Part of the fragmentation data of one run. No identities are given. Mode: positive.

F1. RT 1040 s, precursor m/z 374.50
strong (>30%): 149.0232 296.2955 85.0287 339.2553 365.2914
medium (5-30%): 333.2762 105.0704 354.2741 368.2540 351.2089 367.2491 369.1750 355.2622 349.2780 327.2547 363.2943 363.1884 347.2575 359.2309 369.1411 145.1011 297.3004 321.2597 353.2058 344.2728 331.2207 249.1156 129.0580 367.2022 144.0994 167.0333 165.0891 356.1598 150.0279 325.2359 371.3108

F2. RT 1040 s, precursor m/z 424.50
strong (>30%): 405.1453 397.3060 105.0695 415.3193 407.1405 398.3129 416.3187
medium (5-30%): 421.2467 406.1523 409.2592 422.3194 147.0789 159.1142 403.2088 379.3001 179.1064 408.1448 400.3435 355.2613 297.2986 377.2763 420.2812 409.3195 408.3267 133.0979 121.0641 413.2975 419.2235 384.0785 393.2826 407.2721 409.1802 414.2381 361.2765 395.2766 403.3177

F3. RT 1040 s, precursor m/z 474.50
strong (>30%): 184.0718
medium (5-30%): 466.2967 185.0748 467.2916 341.0130
weak (<5%): 471.2714 465.3119 455.3244 429.0876 341.2818 445.1178 461.3185 451.2925 446.1156 468.3094 467.1781 464.3331 124.9981 221.1482 86.0964 323.2732 439.2888 463.3036 469.3148 447.1126 437.3005 429.3128 417.2960 458.2949 464.2333 415.3009 451.2144 147.0651 445.3238 443.3103 342.0190

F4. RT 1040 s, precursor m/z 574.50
strong (>30%): 570.3558 466.2994 571.3604 467.2996
medium (5-30%): 184.0749 569.3062 558.2914 501.3243 484.3103 572.3574 543.2195 568.3240 559.2969 552.3235 551.3026 553.3257 564.3412 557.3124 464.3255 555.3367 483.3241 468.3019 561.3198 542.1932 567.3530 429.3022 341.2888 349.3074 227.2009 555.2456 563.3235 560.1953 565.3513 556.2170 565.2947 559.4659

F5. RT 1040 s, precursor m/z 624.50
strong (>30%): 616.1774 617.1815
medium (5-30%): 610.1846 608.3062 611.1849 355.0703 614.1810 612.1868 618.1838 609.3221 557.1686 605.3356 504.2584 356.0764 609.3849 613.1784 618.3893 601.3000 227.2011 615.1960 221.0859 615.4446 357.0727 608.4108 607.2817 621.3846 610.3193 606.3631
weak (<5%): 505.2550 615.3171 581.3047 397.3306 617.3412 543.2232 620.3907 603.3415

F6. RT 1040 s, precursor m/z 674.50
strong (>30%): 616.1756 617.1858
medium (5-30%): 654.1335 661.2858 654.3785 656.3873 227.2016 618.1811 672.1559 655.3793 658.3842 429.0841 669.3254 663.3897 662.3027 671.3579 670.3565 534.2994 184.0737 659.3986 638.1471 655.1494 667.2034 672.4240 651.3802 664.3608 557.1603 663.1649 543.2281 659.3055 341.0153 665.3997 661.4357 657.2292 662.1658 653.4187

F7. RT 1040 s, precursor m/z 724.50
strong (>30%): 184.0735 655.1446 227.1952 712.4486 713.2634 722.4371 707.4343
medium (5-30%): 715.2122 616.1688 704.9411 707.3376 703.3149 701.5571 719.4620 703.5500 479.3205 709.3159 701.1752 720.4297 720.0103 716.2947 708.3856 701.3880 710.8541

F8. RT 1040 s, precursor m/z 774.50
strong (>30%): 758.5620 759.5649 184.0711
medium (5-30%): 760.5804 759.4048 761.5665 767.4672 758.2130 761.4088 752.4633 759.2091 758.4555 753.4867 770.4818 757.3710 751.4631 771.3766 616.1719 762.5005 771.4710 761.2175 754.4734 764.4794 768.4697 760.3577 769.4981 762.2383 754.0638 751.4122 755.4974 766.4409 762.5756 756.5564 753.1152 760.2009 763.4846

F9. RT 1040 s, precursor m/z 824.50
strong (>30%): 818.3564 806.5698 808.5223 820.5291 534.3004 819.3784 807.5709 184.0727 535.3055
medium (5-30%): 808.5911 814.4849 518.3175 813.4388 807.3831 821.5435 806.9493 616.1804 809.4523 805.5880 812.0265 805.4617 815.4562 804.5414 807.4811 805.2818 811.3561 800.3915 817.4641 802.5174 806.4258 817.0460 818.5527

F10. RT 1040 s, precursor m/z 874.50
strong (>30%): 616.1746 867.5581 856.5066 853.7928 850.5781 518.3169 534.2919 860.6094 855.4623 861.3849 869.4976 855.5630 854.4733 860.5208 870.4404 864.5488 863.4216 858.3251 862.3609 857.3309 866.5117 865.3965 851.4954 870.5405 868.9703 867.3475 861.4881 852.7693 858.5237 851.1988 733.0857 872.4877 871.2906 304.2934 868.3985 602.4606

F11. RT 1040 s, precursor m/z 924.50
strong (>30%): 906.2488 534.2972 616.1646 907.2526 915.4902 905.4663 922.5641 919.4929 796.3335 910.5488 902.4235 754.3122 922.6486 922.0825 902.2326 919.5474 901.5319 908.8578 518.3212 623.2651 909.4947 904.3693 766.3088 710.3647 922.1975 901.4706 914.2131 912.4633 911.5207

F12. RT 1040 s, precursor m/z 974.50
strong (>30%): 950.5658 534.2905 966.3605 964.4743 960.5947 959.5391 518.3231 616.1781 965.3575 969.6021 654.1245 900.1964 950.9421 970.6357 958.1656 902.1996 965.5607 958.4808 955.2496 898.1913 971.3340 958.2249 961.4399 968.3185 969.0497 959.4668
medium (5-30%): 966.5319 964.3400 336.6907 694.3579

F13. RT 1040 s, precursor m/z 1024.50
strong (>30%): 616.1809 534.2956 617.1797 1001.4907
medium (5-30%): 1008.4492 1002.5471 1015.5727 1014.6069 1001.5846 1012.3867 1012.6723 1006.6279 1021.4276 1019.6154 1013.5803 1010.6167 520.3408 932.1746 942.1743 609.3034 112.8934 1022.5110 1021.5539 1020.2814 1018.3157 1018.7934 535.2960 1004.1516 1003.6172 1002.4161 1000.5927 994.1257 868.9162 859.6661 504.2330

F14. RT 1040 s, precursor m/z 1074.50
strong (>30%): 1051.6128 534.2968 1053.4742 1054.0680 1054.5349 616.1743 1069.6775 1068.5812 1065.6721 1066.5734 788.2720 1064.7642 1035.3054 990.1490 112.8946 1062.5519 1059.6788 1057.2712 1070.4774 1053.6011 1059.9081 584.3181 1070.4130 661.2589 1067.7432 1065.2065 1063.3085 1059.5587 1057.4866
medium (5-30%): 1061.4917 1060.4861 1056.3020 535.3083 496.3399

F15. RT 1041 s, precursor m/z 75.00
strong (>30%): 59.0498
medium (5-30%): 69.0433 61.0359 53.0008 60.0802 60.0460 70.0616 72.0798
weak (<5%): 57.0383 53.0379 56.0521 68.0470 58.8767 58.0287 58.0654 67.0539 65.0394

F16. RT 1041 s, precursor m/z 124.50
strong (>30%): 118.0854 58.0644
medium (5-30%): 59.0488 59.0719 73.0622 65.0378 91.0508 108.0784 79.0529 121.0313 77.0363 55.0534 120.0789 72.0794 93.0543 106.0645 57.0321 109.0541
weak (<5%): 119.0886 107.0700 117.0792 85.0637 80.0508 58.0390 61.0267 86.0600 109.0108 114.0920 94.0492 100.0762 80.0240 60.0454 119.0577 121.0889 78.0341 70.0625

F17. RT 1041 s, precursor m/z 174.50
strong (>30%): 158.1549 149.0224 135.0452
medium (5-30%): 107.0479 170.0920 163.1198 153.0890 163.0389 77.0385 162.1162 152.1420 105.0678 91.0540 121.0314 150.0281 135.1057 165.0686 159.1578 73.0648 158.0902 147.0813 144.0829 102.0937 107.0856 67.0545 106.0687 123.1164 130.0684 65.0393 115.0558 131.0840 128.0567 171.1474 81.0692 161.0983 112.8970

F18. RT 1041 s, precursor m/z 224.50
strong (>30%): 149.0218 205.1576 165.0535
medium (5-30%): 220.1809 159.0666 93.0687 91.0521 219.1748 169.0913 77.0379 161.0916 81.0679 73.0637 140.9998 177.1257 79.0522 195.1169 57.0690 155.0689 95.0847 222.1128 129.0645 217.1088 177.0521 69.0681 55.0527 145.1023 201.1758 173.0801 83.0477 119.0456 203.1401 211.1677 193.1607 117.0686 208.1086

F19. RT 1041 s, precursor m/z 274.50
strong (>30%): 149.0237
medium (5-30%): 256.3017 150.0252 223.1317 205.0884
weak (<5%): 57.0707 145.0999 270.2802 135.1156 149.1302 231.2133 256.2320 219.1855 121.0302 95.0861 201.0494 265.1311 257.3037 197.1149 224.1403 263.1958 271.2797 121.1007 271.1943 109.1021 251.1978 112.8949 252.1266 161.0943 270.3223 55.0556 188.1418 266.1509 159.1131 255.2246 254.2402

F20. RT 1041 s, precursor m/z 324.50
strong (>30%): 304.2995 305.3049
medium (5-30%): 212.2374 91.0529 293.2090 58.0647 306.3045
weak (<5%): 294.2180 277.2182 213.2403 112.8949 311.2347 92.0547 95.0833 81.0687 321.1198 275.2011 314.3430 295.2287 307.2303 321.2585 317.1187 133.0950 303.3298 123.1162 114.8920 93.0682 291.2520 283.2141 135.1172 109.1007 319.2948 215.0235 131.0837 107.0828 69.0702

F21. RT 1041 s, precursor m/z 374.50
strong (>30%): 296.2961 351.1983 149.0230 85.0291 105.0697 367.1877 369.1717 367.2471 363.2768 365.2911
medium (5-30%): 363.1976 339.2548 319.2265 371.2976 355.0750 315.2297 355.2542 368.1864 249.1102 361.2691 353.2045 121.0648 173.1407 95.0842 293.2164 266.9998 352.2194 129.0541 133.0956 297.2963 301.2235 351.2770 185.1373 341.2511 263.2031 334.2242

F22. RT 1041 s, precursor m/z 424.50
strong (>30%): 405.1465 105.0699 415.3198 397.3100 407.1423
medium (5-30%): 398.3158 406.1537 409.2895 393.2793 406.2590 416.3203 410.2977 422.3138 405.3187 297.2982 159.1175 121.0654 403.2430 401.3235 408.1537 145.1010 411.3112 147.0788 355.2616 352.0586 112.8966 400.3391 407.2648 414.3031 419.2365 421.2055 337.2474 390.2704 413.2618

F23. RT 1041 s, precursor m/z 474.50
strong (>30%): 184.0723
medium (5-30%): 466.2978 467.2876 185.0726 445.1164 341.0128 429.0869
weak (<5%): 465.3263 468.3044 454.2928 455.3069 469.2751 451.3048 147.0658 467.1823 429.3056 341.2822 369.1249 313.2690 447.3165 446.1099 451.2246 403.3082 464.3164 463.2930 126.0204 413.2943 461.2531 459.2935 449.3246 471.2802 397.3058 221.0820 124.9989 462.3013 249.1796

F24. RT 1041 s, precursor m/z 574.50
strong (>30%): 570.3567 466.3017 571.3566 467.3036 558.2989
medium (5-30%): 184.0746 569.3170 572.3652 563.3223 468.2996 555.2844 557.3071 553.3242 561.3163 501.3396 484.3123 483.3282 565.3619 485.3175 560.2085 543.2264 551.3314 349.3094 562.3195 559.4687 565.2232 559.3155 429.3038 567.3055 552.3429 567.3654 549.3718 104.1084 227.2009 568.3363 560.3171

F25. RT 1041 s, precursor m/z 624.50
strong (>30%): 616.1778 617.1802 610.1866
medium (5-30%): 608.3086 355.0705 611.1833 504.2555 614.1927 612.1857 557.1697 609.2994 605.3467 619.3976 610.4128 618.1812 622.3510 613.1785 603.3465 356.0715 221.0845 609.3646 621.3107 534.2989 558.1678 607.3599 357.0712
weak (<5%): 615.1757 613.3314 620.2968 614.4131 616.3353 227.1997 607.4365 281.0491 606.4125 604.3297

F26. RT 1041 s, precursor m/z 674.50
strong (>30%): 616.1738 617.1823
medium (5-30%): 654.1334 227.2024 651.3806 661.2738 653.4280 655.1364 667.2360 672.1548 618.1912 662.3033 657.3730 610.1502 669.3497 542.2123 184.0730 429.0865 671.4426 654.3986 341.0193 659.3701 645.4301 355.0643 614.1867 663.1597 331.2981 664.4199 655.3887

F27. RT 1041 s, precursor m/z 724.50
strong (>30%): 184.0713 708.4186 703.5612 704.4761 705.1799 655.1349 513.3742 713.3765 715.5398 701.5602 714.4363 719.3336 531.3864 719.4713 712.4410 702.5314 701.1443 703.4440 616.1756 719.9644 227.1967 704.5573 705.4255
medium (5-30%): 720.4663 716.4111 525.3745 709.3898 656.1423

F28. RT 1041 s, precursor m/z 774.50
strong (>30%): 758.5674 184.0738 759.5735
medium (5-30%): 753.4675 752.4694 760.3876 760.5712 760.2123 756.5425 755.4831 759.2175 762.3972 758.2363 760.5343 761.2152 768.4652 757.3788 754.4860 757.5883 751.4525 770.5218 766.4356 769.5092 767.4761 534.3071 769.4318 771.4100 761.4006 754.3671 761.5872 227.1972 758.3286 737.4438

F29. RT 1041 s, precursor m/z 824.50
strong (>30%): 818.3578 806.5693 820.5132 807.5815 819.3564 821.5319 808.5836
medium (5-30%): 184.0753 534.2853 822.5389 817.4548 802.5103 801.3271 812.5157 809.3863 811.4952 820.3620 806.4496 809.5085 804.5646 518.3278 818.4981 803.4615 761.4874 813.4821 812.0181 808.4996 805.5601 816.4729 355.0659 821.2853 814.4372 810.0196

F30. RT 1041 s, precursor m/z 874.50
strong (>30%): 860.4002 843.4951 869.4805 859.4988 851.5331 537.5008 871.5186 866.5485 858.5305 534.3043 854.4661 860.5546 616.1830 862.5467 859.4067 852.5673 535.3006 617.1800 865.5027 868.4823 736.4200 579.5411 870.5131 867.5853 678.1277 853.1570 602.4932 870.4139 871.1406 868.2958 866.8194 855.5078 607.5586 678.3922 853.4655

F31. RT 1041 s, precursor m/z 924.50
strong (>30%): 906.5908 616.1797 917.0184 906.2601 840.2498 912.3813 534.2904 918.6586 906.4117 908.3216 916.5593 907.4244 518.3303 909.3790 901.5286 900.9944 922.6771 922.5736 921.0235 914.5106 908.6535 904.7947 662.4362 921.5593 798.3474 496.3428 842.3061 585.3155 922.4893 922.9995 908.0364 903.5292 902.4871 678.3969

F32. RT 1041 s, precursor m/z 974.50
strong (>30%): 955.4778 966.3551 678.3858 960.4265 953.4914 966.5377 964.6149 534.2960 958.5565 970.6252 952.1706 964.3356 967.3519 961.3525 957.3546 954.5863 752.0693 969.4437 959.5756 854.2629 518.3219 971.5978 968.6041 968.1690 584.3046 966.9302 961.9306 956.4669 966.1584 826.2431
medium (5-30%): 960.5859

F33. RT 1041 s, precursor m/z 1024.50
strong (>30%): 616.1763 617.1791 1003.3918 1001.5349 1004.0629 1002.5479
medium (5-30%): 1014.0675 1014.5944 1013.3105 1015.5115 1003.6256 1022.4718 1016.4912 1007.8998 1022.3845 1009.5648 957.2759 1015.4469 1012.6363 584.3142 534.3003 1022.5390 1011.5383 1020.4482 1019.6544 1006.6234 987.4717 1004.5186 974.1088 1013.4465

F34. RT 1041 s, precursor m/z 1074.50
strong (>30%): 1055.3136 1066.6357 1061.0117 1055.6649 534.3011 1069.4261 1056.6888 1071.3816 1057.1099 1053.5544 1054.5585 1053.2382 616.1908 1063.2761 1061.5638 1069.6106 1065.4740 1052.8440 1051.5980 535.2927 1070.4139 1062.6249 1072.8323 681.1509 978.1280 1059.6091 1057.4749 1064.5544 1056.1046 1050.5541 584.2978 1072.4585 1069.1685 1072.4250 1067.5308 1068.6859

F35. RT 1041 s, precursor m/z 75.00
strong (>30%): 59.0489
medium (5-30%): 69.0430 53.0004 61.0254 60.0486 60.0799 53.0343 65.0393 54.0074
weak (<5%): 51.0231 72.0801 70.0636 72.0444 70.0470 58.0313 58.0651 56.0482

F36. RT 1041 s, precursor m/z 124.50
strong (>30%): 118.0862 58.0650 59.0487
medium (5-30%): 59.0722 65.0374 72.0801 77.0378 122.0968 119.0874 73.0641 114.0904 120.0848 109.0099 79.0527 91.0536 121.0323 67.0485 109.0711 108.0801 86.0589
weak (<5%): 117.0652 107.0734 106.0649 70.0634 115.0540 116.0518 111.0855 103.0527 94.0600 56.0534 93.0348 95.0553 93.0590 55.0540 69.0668 57.0680

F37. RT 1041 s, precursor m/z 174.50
strong (>30%): 158.1531 149.0211 135.0420 162.1097 170.0966 133.0620
medium (5-30%): 95.0468 93.0672 163.0370 115.0515 172.1039 150.0232 65.0378 107.0480 161.0961 135.1080 163.1215 73.0627 91.0522 136.0466 121.0268 152.1404 130.0625 105.0663 102.0913 57.0706 163.0878 77.0361 117.0578 69.0695 156.0840 95.0838 123.1166 55.0516 127.0152 89.0634

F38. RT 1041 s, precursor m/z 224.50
strong (>30%): 205.1577 149.0218 219.1813
medium (5-30%): 159.0650 93.0686 220.1772 217.1092 177.1272 206.1623 165.0538 77.0371 207.1648 141.0024 91.0526 145.0990 95.0822 67.0527 170.0962 163.0386 215.1099 203.1523 105.0656 222.1091 81.0687 57.0681 130.0748 203.0566 175.1025 213.1798 177.0522 131.0895 128.0619 221.1874 103.0444 178.0730 121.0988

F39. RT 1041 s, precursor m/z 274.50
strong (>30%): 149.0229
medium (5-30%): 256.2969 150.0258 205.0877 223.1328
weak (<5%): 201.0469 121.0290 257.3000 57.0696 251.2027 255.2349 147.1178 265.1429 252.1436 119.0845 253.1282 175.1082 133.0992 270.3180 197.1158 121.1015 237.1875 267.1900 202.0513 189.1301 167.0708 144.1712 161.0935 95.0856 243.1678 253.1858 271.2166 157.1005 145.1021 271.1891 257.1840

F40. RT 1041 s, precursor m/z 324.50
strong (>30%): 304.2989 305.3019
medium (5-30%): 212.2370 91.0543 293.2100
weak (<5%): 58.0655 295.2219 277.2177 306.3070 311.2180 314.3439 312.3238 307.2281 317.1095 213.2411 294.2131 199.1657 112.8939 318.2756 303.3387 296.2382 133.0956 229.2001 81.0696 95.0853 305.2116 289.2127 308.2594 157.0887 259.1790 67.0542 265.2008 314.2254 312.2159 301.1494 305.0757

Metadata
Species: Homo sapiens
Acquired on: TripleTOF 5600+
Method: SWATH positive mode
Material: serum
Clinical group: NASH with hepatocellular carcinoma
Data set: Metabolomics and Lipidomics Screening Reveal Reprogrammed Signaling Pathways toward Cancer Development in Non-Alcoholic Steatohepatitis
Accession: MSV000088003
